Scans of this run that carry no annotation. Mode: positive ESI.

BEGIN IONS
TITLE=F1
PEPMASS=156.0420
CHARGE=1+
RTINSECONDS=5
156.042 100
72.937 44
113.964 41
131.974 20
90.948 11
74.097 8
73.938 7
130.063 6
114.965 6
END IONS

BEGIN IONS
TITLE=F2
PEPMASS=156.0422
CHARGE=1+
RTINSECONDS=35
156.042 100
113.964 74
72.937 53
131.974 29
90.948 13
74.097 11
130.063 8
115.965 8
132.959 7
114.966 7
108.958 6
83.930 6
52.038 6
147.044 6
62.025 5
END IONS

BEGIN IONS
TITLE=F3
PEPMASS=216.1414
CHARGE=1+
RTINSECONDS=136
216.142 100
151.938 69
133.928 25
157.026 12
92.053 9
176.146 8
174.954 8
169.949 6
92.900 5
179.917 5
120.947 5
END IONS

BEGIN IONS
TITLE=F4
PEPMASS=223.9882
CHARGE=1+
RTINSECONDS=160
153.289 100
109.041 95
70.201 88
63.533 86
END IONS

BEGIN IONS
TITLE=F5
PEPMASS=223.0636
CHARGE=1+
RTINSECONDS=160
223.063 100
178.875 18
197.962 18
120.841 17
END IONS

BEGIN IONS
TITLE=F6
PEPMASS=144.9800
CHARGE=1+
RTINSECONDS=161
121.966 100
62.929 17
103.956 13
144.982 3
END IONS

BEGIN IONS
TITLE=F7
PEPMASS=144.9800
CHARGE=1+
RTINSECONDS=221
121.966 100
62.929 24
103.955 12
120.965 10
END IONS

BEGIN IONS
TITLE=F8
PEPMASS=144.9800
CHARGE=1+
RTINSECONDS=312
121.966 100
62.929 11
120.965 10
103.765 7
81.539 6
81.558 6
71.390 6
67.276 6
111.286 6
54.868 5
52.537 5
END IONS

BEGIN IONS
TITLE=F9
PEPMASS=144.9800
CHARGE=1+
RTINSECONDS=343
121.966 100
62.929 21
103.955 15
144.982 3
91.911 2
120.965 1
124.139 1
END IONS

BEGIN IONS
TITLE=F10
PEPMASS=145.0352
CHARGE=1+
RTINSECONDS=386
122.019 100
121.966 18
97.008 10
84.960 7
104.009 4
140.030 3
62.930 3
103.956 2
145.035 2
78.997 2
END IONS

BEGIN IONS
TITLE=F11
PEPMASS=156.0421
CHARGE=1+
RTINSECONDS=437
156.042 100
113.964 53
72.937 50
90.948 19
131.975 11
114.966 10
142.968 8
74.097 7
115.964 7
73.938 7
133.974 6
141.863 6
130.064 6
END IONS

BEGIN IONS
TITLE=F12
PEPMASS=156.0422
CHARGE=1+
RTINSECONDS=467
156.042 100
113.964 54
72.937 53
74.097 23
131.974 18
115.964 11
90.948 10
114.966 7
130.062 5
50.008 4
60.093 4
END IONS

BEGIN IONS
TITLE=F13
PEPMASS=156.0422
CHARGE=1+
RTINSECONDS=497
156.042 100
72.937 66
113.964 62
131.974 24
74.097 14
90.948 13
132.958 8
115.964 7
130.063 7
56.043 6
82.031 5
END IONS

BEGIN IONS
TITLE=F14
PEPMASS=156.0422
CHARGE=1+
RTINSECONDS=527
156.042 100
72.937 53
113.964 50
131.974 23
74.097 14
115.964 12
130.063 11
132.975 9
90.948 8
114.965 7
END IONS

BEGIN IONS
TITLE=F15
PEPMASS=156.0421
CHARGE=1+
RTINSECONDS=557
156.043 100
113.964 47
72.937 33
90.948 12
131.974 11
114.966 9
74.097 8
130.063 7
61.975 5
END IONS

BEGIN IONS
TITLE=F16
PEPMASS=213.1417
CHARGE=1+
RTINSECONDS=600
213.141 100
145.042 16
88.076 15
129.048 12
195.131 10
128.993 6
END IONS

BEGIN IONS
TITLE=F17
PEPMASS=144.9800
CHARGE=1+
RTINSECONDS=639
121.966 100
62.929 19
103.956 14
144.982 3
END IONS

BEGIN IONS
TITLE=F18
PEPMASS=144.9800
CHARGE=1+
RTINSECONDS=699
121.966 100
62.929 14
103.955 11
125.145 7
139.905 7
58.905 5
53.064 5
END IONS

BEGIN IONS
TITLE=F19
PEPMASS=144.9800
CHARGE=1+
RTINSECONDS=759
121.966 100
62.929 21
103.956 17
79.934 5
79.929 4
END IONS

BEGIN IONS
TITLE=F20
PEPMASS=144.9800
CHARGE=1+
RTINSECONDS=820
121.966 100
62.929 15
103.956 10
120.965 4
119.144 3
78.870 2
51.067 2
END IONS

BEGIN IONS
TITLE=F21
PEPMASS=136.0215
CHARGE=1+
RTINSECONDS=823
136.022 100
80.933 3
63.039 2
END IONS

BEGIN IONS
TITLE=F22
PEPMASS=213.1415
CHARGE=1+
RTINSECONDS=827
213.142 100
149.940 76
131.930 37
145.043 22
129.048 21
195.131 21
197.111 8
172.087 7
172.956 7
139.855 5
157.116 5
51.903 4
END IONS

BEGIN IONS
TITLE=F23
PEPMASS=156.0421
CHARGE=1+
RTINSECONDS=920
156.042 100
113.964 71
72.937 70
131.974 41
74.097 24
90.948 16
132.976 12
114.967 11
132.958 11
115.964 9
124.948 8
73.938 8
83.104 6
96.050 6
END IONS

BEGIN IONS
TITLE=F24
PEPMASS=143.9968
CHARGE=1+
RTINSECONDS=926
84.960 100
122.019 53
102.970 20
120.024 8
120.981 8
97.008 7
102.948 2
71.952 2
56.965 2
105.070 1
121.966 1
80.977 1
56.072 1
END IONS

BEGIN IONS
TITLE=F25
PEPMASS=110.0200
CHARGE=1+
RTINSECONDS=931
87.004 100
96.009 8
72.937 6
53.010 6
54.061 5
END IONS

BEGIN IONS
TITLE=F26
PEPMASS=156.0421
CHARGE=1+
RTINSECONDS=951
156.042 100
113.964 83
72.937 58
131.974 31
74.097 15
90.947 11
130.064 10
114.965 8
115.964 7
END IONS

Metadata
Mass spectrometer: Q Exactive
Run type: blank
Method: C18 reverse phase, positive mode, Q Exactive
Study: ONR Primary - Stool
